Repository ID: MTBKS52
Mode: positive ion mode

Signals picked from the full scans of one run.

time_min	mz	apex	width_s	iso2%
0.40	141.955	1.3e2	27	-
0.70	128.017	1.3e2	6	-
0.70	524.890	1.1e2	3	-
0.71	223.980	5.4e2	5	-
0.71	182.955	4.8e2	5	-
0.71	640.865	4.7e2	4	-
0.71	111.005	3.6e2	5	-
0.71	200.967	3.5e2	4	-
0.71	213.909	3.4e2	4	-
0.71	638.866	3.4e2	3	-
0.71	641.859	3.3e2	4	-
0.71	254.935	3.1e2	4	18
0.71	639.865	3.1e2	3	-
0.71	671.819	2.9e2	4	-
0.71	669.819	2.7e2	4	-
0.71	670.814	2.2e2	4	-
0.71	225.979	2.2e2	5	-
0.71	642.852	2.2e2	5	-
0.71	672.816	2.0e2	3	-
0.71	224.983	1.9e2	4	-
0.71	384.918	1.8e2	2	-
0.71	183.958	1.8e2	4	-
0.71	643.850	1.6e2	4	-
0.71	151.032	1.3e2	5	-
0.71	299.892	1.2e2	4	-
0.71	112.965	1.2e2	4	-
0.71	415.869	1.2e2	4	-
0.71	202.965	1.2e2	3	-
0.71	444.820	1.1e2	4	-
0.71	214.912	9.8e1	4	-
0.71	526.890	9.2e1	3	-
0.72	109.995	8.0e2	3	-
0.72	112.001	3.3e2	5	-
0.72	140.957	3.3e2	4	-
0.72	382.919	2.6e2	4	-
0.72	413.871	2.2e2	4	-
0.72	268.938	1.4e2	4	-
0.73	114.985	1.5e2	4	-
0.73	673.809	1.4e2	4	-
0.76	320.855	9.5e2	2	-
0.76	351.811	3.4e2	2	-
0.77	526.744	3.5e2	2	-
0.77	510.766	1.1e2	3	-
0.78	542.716	5.2e2	3	-
0.78	458.759	4.7e2	3	-
0.78	274.868	4.2e2	4	-
0.78	544.716	3.0e2	3	-
0.78	460.755	2.1e2	3	-
0.78	528.739	1.9e2	2	-
0.78	190.907	1.5e2	3	-
0.79	632.632	2.8e2	2	-
0.79	716.596	2.5e2	2	-
0.79	616.655	2.2e2	4	-
0.79	634.634	1.7e2	3	-
0.79	718.592	1.6e2	4	-
0.79	1036.451	9.5e1	2	-
0.79	802.549	9.4e1	4	-
0.79	290.837	2.7e3	2	-
0.79	206.875	1.6e3	3	-
0.79	122.919	1.1e3	4	-
0.79	292.839	9.1e2	3	-
0.79	208.879	5.1e2	3	-
0.79	276.868	1.0e2	4	-
0.80	532.697	2.5e2	3	-
0.80	124.920	2.3e2	3	-
0.80	708.572	1.1e2	2	-
0.81	112.893	5.8e2	2	-
0.82	204.865	2.6e2	3	-
0.82	175.114	2.4e2	2	-
0.83	104.096	6.3e2	2	-
0.83	185.027	4.8e2	2	-
0.83	222.024	2.6e2	3	-
0.83	296.062	1.7e2	2	-
0.83	340.797	1.7e2	2	-
0.83	171.011	1.6e2	2	-
0.84	174.890	1.9e2	5	-
0.84	105.107	1.1e2	3	-
0.84	166.910	8.9e1	3	-
0.85	258.101	2.0e2	3	-
0.85	148.052	5.4e2	2	-
0.85	130.043	4.6e2	4	-
0.85	215.013	2.5e2	3	-
0.85	102.051	1.4e2	3	-
0.86	147.072	2.7e2	4	-
0.86	104.067	1.7e2	3	-
0.87	219.021	2.7e2	5	-
0.89	456.108	1.3e2	2	-
0.90	138.048	4.4e2	2	-
0.90	516.991	1.7e2	3	-
0.91	293.056	4.7e2	3	-
0.91	116.064	4.6e2	2	-
0.91	148.056	3.8e2	4	-
0.92	543.116	7.6e2	3	-
0.92	335.054	4.4e2	2	-
0.92	490.164	3.9e2	3	-
0.92	343.117	2.4e2	2	-
0.92	489.178	2.2e2	3	-
0.92	277.099	1.4e2	3	-
0.92	279.039	1.3e2	5	-
0.92	123.052	1.3e2	2	-
0.92	161.088	1.2e2	3	-
0.92	163.056	8.8e1	2	-
0.93	348.059	1.0e3	3	-
0.93	276.111	4.0e2	2	-
0.93	127.035	2.0e2	3	-
0.93	503.195	1.8e2	3	-
0.93	484.103	1.5e2	3	-
0.93	1407.395	1.3e2	3	-
0.93	261.033	1.2e2	4	-
0.94	381.052	3.5e3	4	-
0.94	382.066	1.2e3	6	-
0.94	383.067	9.7e2	4	-
0.94	365.094	6.6e2	5	-
0.94	723.178	5.7e2	3	-
0.94	707.196	1.8e2	2	-
0.94	643.151	1.3e2	3	-
0.94	613.141	1.2e2	3	-
0.95	263.007	6.5e2	9	-
0.95	460.191	2.6e2	3	-
0.95	247.038	1.2e2	10	-
0.96	859.103	1.4e2	4	-
0.96	516.994	1.8e2	7	-
0.97	118.082	2.3e2	5	-
0.98	277.027	2.2e2	5	-
0.98	623.049	1.5e2	4	-
0.98	280.940	1.4e2	4	-
0.99	242.982	6.5e2	3	-
1.32	118.082	2.5e2	3	-
1.32	484.105	2.2e2	2	-
1.33	348.058	1.1e3	3	-
1.33	277.026	1.3e2	7	-
1.42	150.052	1.6e2	4	-
1.43	133.028	1.1e2	6	-
1.50	242.985	3.1e2	5	-
1.50	169.008	2.4e2	4	-
1.50	113.022	8.8e1	4	-
1.52	393.975	3.0e2	5	-
1.52	129.014	2.7e2	5	-
1.52	438.967	2.4e2	4	-
1.52	111.004	1.0e2	5	-
1.53	437.964	2.6e2	5	-
1.53	138.997	2.3e2	4	-
1.55	337.080	2.3e2	5	-
1.79	123.040	3.9e2	6	-
1.81	322.075	5.1e2	3	-
1.81	643.153	4.6e2	4	-
1.81	514.116	1.4e2	3	-
1.82	322.581	1.6e2	4	-
1.82	330.050	1.2e2	4	-
1.83	332.125	2.5e2	3	-
1.83	229.150	8.8e1	5	-
1.87	101.020	1.6e2	5	-
1.88	182.071	7.0e2	3	-
1.88	613.141	5.9e2	4	15
1.88	165.048	4.7e2	10	-
1.88	136.070	2.6e2	6	-
1.88	308.075	1.2e2	4	-
1.89	307.070	4.6e2	3	-
1.89	484.103	1.5e2	3	-
1.89	346.044	1.3e2	3	-
1.89	407.989	1.2e2	5	-
1.89	147.040	1.1e2	4	-
1.92	170.040	9.4e1	3	-
1.95	348.061	2.9e2	3	-
1.98	269.101	4.4e2	3	-
1.98	136.057	4.0e2	3	-
2.04	132.092	6.4e2	3	-
2.05	152.052	1.2e2	4	-
2.05	133.102	1.0e2	4	-
2.11	346.107	1.2e2	3	-
2.12	334.153	1.1e2	4	-
2.16	229.150	1.4e2	3	-
2.18	261.140	1.3e2	4	-
2.27	203.136	1.1e2	3	-
2.30	538.114	1.1e2	4	-
2.45	247.127	9.2e1	4	-
2.55	167.085	2.4e2	4	-
2.55	121.080	1.9e2	3	-
2.55	131.047	9.1e1	5	-
2.67	281.145	1.7e2	4	-
2.71	220.109	5.8e2	3	-
2.71	308.084	1.2e2	3	-
2.71	404.140	1.4e2	6	-
2.73	219.128	2.4e2	3	-
2.78	404.147	1.2e2	4	-
2.85	233.142	1.3e2	4	-
2.86	203.135	1.7e2	3	-
2.93	474.161	5.9e2	3	-
3.10	231.164	1.1e2	4	-
3.10	235.137	9.7e1	3	-
3.11	229.149	1.1e2	8	-
3.14	448.181	8.5e2	3	-
3.20	189.066	2.0e2	3	-
3.20	205.090	4.7e2	3	-
3.21	593.182	1.4e2	3	-
3.21	413.131	1.2e2	3	-
3.24	307.162	1.7e2	4	-
3.26	561.228	2.9e2	2	-
3.31	359.221	1.2e2	3	-
3.35	231.163	3.4e2	3	-
3.50	611.141	1.2e2	5	-
3.56	347.122	2.0e2	4	-
3.57	438.181	3.1e2	4	-
3.60	582.138	2.9e3	3	-
3.60	1161.262	4.1e2	2	-
3.60	613.118	1.3e2	4	-
3.61	563.126	2.0e2	3	-
3.61	580.124	1.9e2	3	-
3.61	579.112	1.1e2	3	-
3.61	1214.165	1.1e2	3	-
3.61	603.123	9.0e1	3	-
3.62	583.138	7.1e2	3	-
3.64	438.177	2.8e2	8	-
3.65	177.049	1.3e2	4	-
3.67	449.096	1.1e2	4	-
3.67	467.104	1.1e2	3	-
3.71	401.148	1.0e2	5	-
3.77	408.169	3.8e2	3	-
3.79	595.147	3.4e2	4	-
3.81	582.137	2.7e3	7	9
3.81	579.119	1.1e2	6	-
3.83	727.189	1.5e2	4	-
3.85	406.158	1.0e2	8	-
3.86	408.169	3.7e2	3	-
3.86	580.129	1.8e2	7	-
3.86	1215.187	9.3e1	2	-
3.86	1161.262	3.4e2	5	24
3.86	563.127	2.1e2	6	-
3.86	613.124	1.6e2	7	-
3.86	603.118	1.0e2	8	24
3.87	245.179	2.4e2	2	-
3.88	1145.264	2.3e2	3	-
3.89	566.142	2.9e3	3	7
3.89	548.133	9.0e1	2	-
3.91	233.079	1.2e2	4	-
3.93	612.149	4.6e3	3	9
3.93	449.096	3.5e2	3	-
3.93	1221.283	3.2e2	2	-
3.93	610.136	2.7e2	3	-
3.93	643.134	1.9e2	4	-
3.93	1223.297	1.0e2	2	-
3.94	664.055	2.1e2	4	-
3.94	665.066	1.5e2	5	-
3.94	609.129	1.4e2	3	-
3.94	1274.196	1.2e2	4	-
3.95	633.128	1.2e2	3	-
3.97	757.192	1.4e2	4	-
3.97	727.195	1.0e2	4	-
4.00	595.149	5.5e2	3	11
4.03	610.247	1.2e2	3	-
4.04	652.790	1.8e2	3	-
4.06	245.179	2.9e2	3	-
4.07	566.142	2.3e3	3	-
4.07	587.124	1.2e2	4	-
4.08	727.188	2.6e2	3	-
4.08	547.132	1.8e2	4	-
4.09	787.208	1.5e2	3	-
4.09	340.066	1.4e2	4	-
4.12	610.246	9.9e1	6	-
4.13	449.088	2.6e3	3	-
4.13	450.098	8.2e2	3	7
4.13	448.087	1.3e2	3	-
4.15	773.174	9.5e1	3	-
4.16	587.124	1.4e2	3	-
4.16	1182.180	1.2e2	4	-
4.16	618.053	9.7e1	3	-
4.17	565.113	6.3e3	2	-
4.17	566.142	3.6e3	4	7
4.17	547.127	4.1e2	4	-
4.17	1129.277	2.1e2	3	23
4.17	1693.406	1.5e2	3	46
4.17	548.138	1.1e2	5	-
4.17	1151.261	1.1e2	4	-
4.24	757.198	9.2e1	3	-
4.26	237.183	9.1e1	4	-
4.29	648.064	2.0e2	2	-
4.29	649.066	1.8e2	4	-
4.30	596.152	5.0e3	4	9
4.30	433.100	5.7e2	3	-
4.30	1242.204	1.7e2	4	-
4.30	617.132	1.4e2	5	-
4.30	598.378	1.3e2	3	-
4.30	1211.277	9.3e1	3	-
4.30	596.898	1.2e2	5	-
4.35	480.208	9.9e2	4	-
4.39	179.064	1.2e2	4	-
4.40	757.175	6.2e3	3	9
4.40	565.140	3.1e2	3	-
4.42	787.184	6.3e3	4	13
4.42	626.164	4.6e3	4	9
4.42	626.739	1.2e2	4	-
4.43	482.224	7.0e2	3	7
4.43	463.111	2.6e2	3	-
4.43	678.072	1.6e2	5	-
4.43	647.137	1.3e2	5	-
4.43	1302.218	8.9e1	3	57
4.44	679.073	1.3e2	4	-
4.46	480.208	8.1e2	3	-
4.51	482.224	5.6e2	3	7
4.52	801.200	1.1e2	3	-
4.53	683.125	1.7e3	3	10
4.53	684.127	5.8e2	4	-
4.53	653.117	2.0e2	3	-
4.53	626.167	1.1e2	4	-
4.54	715.118	1.2e2	3	-
4.56	433.101	6.4e2	3	6
4.57	757.183	1.4e2	6	-
4.62	347.155	1.1e2	4	-
4.66	503.176	1.1e3	3	7
4.66	311.118	3.4e2	4	-
4.66	341.129	2.7e2	3	-
4.66	538.212	2.1e2	2	-
4.66	669.148	1.6e2	4	-
4.66	358.132	9.2e1	4	-
4.67	757.175	3.9e2	4	-
4.67	323.119	2.2e2	3	-
4.67	593.135	1.9e2	4	-
4.67	669.141	1.5e2	4	-
4.68	787.191	2.0e2	5	-
4.68	595.145	1.5e2	8	-
4.69	331.144	1.6e2	3	-
4.70	147.040	2.4e2	4	-
4.72	463.109	6.5e2	4	-
4.74	449.096	4.8e2	4	-
4.75	655.172	8.9e1	3	-
4.77	479.105	2.2e2	3	-
4.85	147.039	1.3e2	4	-
4.85	802.206	4.0e3	4	9
4.85	805.196	1.3e2	4	-
4.86	741.182	3.9e3	4	12
4.86	177.049	1.0e2	5	-
4.87	493.119	9.1e2	3	-
4.87	331.070	8.9e2	4	-
4.88	825.113	1.2e2	4	-
4.89	771.167	1.1e4	2	-
4.89	772.194	5.7e3	4	8
4.89	793.172	1.4e2	5	-
4.89	824.104	1.1e2	3	-
4.91	385.117	1.2e2	3	-
4.92	655.167	7.9e2	3	-
4.92	347.066	2.2e2	4	-
4.92	509.118	1.4e2	3	-
4.94	158.957	9.6e1	48	-
4.95	207.060	1.2e2	4	-
4.96	515.140	2.2e2	3	-
4.99	595.154	1.2e2	14	-
5.01	672.168	8.8e1	5	-
5.03	594.255	9.3e1	10	-
5.04	639.173	1.7e3	4	11
5.04	569.303	1.0e2	3	-
5.06	655.170	1.2e2	3	-
5.07	609.165	1.3e2	4	-
5.09	347.069	2.2e2	4	-
5.10	577.137	8.5e2	4	11
5.10	509.113	1.8e2	3	-
5.12	741.182	5.0e2	4	-
5.12	625.159	4.7e2	3	-
5.16	801.198	2.5e2	5	-
5.17	771.192	6.9e2	4	13
5.22	158.956	1.0e2	7	-
5.26	859.168	1.2e3	4	14
5.30	493.100	4.4e3	2	-
5.30	494.113	2.0e3	4	-
5.30	985.234	1.8e3	3	17
5.30	495.128	6.3e2	4	-
5.30	1038.152	1.4e2	3	-
5.30	829.159	1.3e2	5	-
5.30	331.074	1.3e2	5	-
5.30	496.123	1.2e2	5	-
5.31	522.237	1.0e2	6	-
5.34	463.111	3.6e2	4	-
5.34	214.174	1.7e2	4	-
5.35	393.181	1.5e2	4	-
5.36	191.137	1.3e2	3	-
5.36	133.098	1.0e2	3	-
5.46	659.174	1.1e2	3	-
5.50	744.189	1.1e2	4	-
5.51	831.208	5.4e2	4	-
5.51	331.076	1.0e2	4	-
5.52	493.118	9.0e2	4	8
5.53	746.189	8.9e1	4	-
5.54	719.197	6.6e2	4	-
5.54	515.136	2.1e2	4	10
5.54	759.191	9.8e1	5	-
5.55	689.188	1.1e3	4	11
5.58	801.200	9.2e1	3	-
5.63	659.183	1.6e2	3	-
5.65	158.959	1.1e2	4	-
5.66	719.199	1.6e2	4	-
5.67	771.229	9.1e1	4	-
5.68	801.201	5.6e2	4	19
5.70	567.159	1.4e2	4	-
5.71	567.153	1.5e2	5	-
5.72	689.187	1.0e3	4	12
5.76	771.195	1.1e2	4	-
5.78	213.142	1.1e2	4	-
5.78	411.024	7.4e2	4	11
5.78	331.069	1.2e2	5	-
5.82	579.113	2.2e2	3	-
5.84	557.148	2.1e2	4	-
